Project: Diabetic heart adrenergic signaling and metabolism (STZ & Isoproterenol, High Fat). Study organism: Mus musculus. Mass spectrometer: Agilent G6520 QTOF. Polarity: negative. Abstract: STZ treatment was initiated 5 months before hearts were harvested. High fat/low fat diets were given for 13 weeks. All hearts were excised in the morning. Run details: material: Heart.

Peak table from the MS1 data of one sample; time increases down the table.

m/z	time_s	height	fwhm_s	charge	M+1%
314.906	1553	1.4e3	41	-	-
134.895	1553	7.7e2	63	-	-
1122.011	1554	7.3e2	9	-	-
316.885	1555	9.6e2	46	-	-
358.882	1555	8.3e2	80	-	-
338.897	1556	1.6e3	90	-	-
233.042	1556	1.1e3	7	-	-
313.906	1556	9.5e2	22	-	-
197.960	1556	7.6e2	23	-	-
254.956	1556	6.6e2	16	-	-
255.236	1558	7.8e2	5	-	-
233.046	1559	1.1e3	10	-	-
330.918	1560	1.5e3	44	1	24
253.018	1560	6.1e2	7	-	-
461.273	1562	8.9e2	25	-	-
318.886	1563	1.3e3	47	-	-
137.937	1563	7.3e2	24	-	-
543.962	1564	1.1e3	20	-	-
260.918	1565	1.2e3	8	-	-
260.922	1566	1.5e3	40	-	-
138.939	1568	9.8e2	78	-	-
372.972	1569	1.1e3	9	-	-
332.914	1569	7.8e2	32	-	-
318.150	1569	6.0e2	12	-	-
290.902	1570	7.7e2	23	-	-
264.009	1570	6.9e2	21	-	-
1122.017	1571	8.5e2	22	-	-
442.868	1571	8.2e2	79	-	-
247.052	1571	7.4e2	9	-	-
475.839	1572	6.4e2	19	-	-
518.849	1573	9.5e2	25	-	-
176.981	1573	7.4e2	12	-	-
235.924	1573	6.2e2	28	-	-
439.877	1574	9.0e2	45	-	-
176.916	1574	9.0e2	6	-	-
638.031	1574	6.7e2	85	-	-
578.823	1574	6.3e2	6	-	-
197.958	1575	8.3e2	23	-	-
216.916	1575	6.1e2	20	-	-
318.889	1577	1.1e3	23	-	-
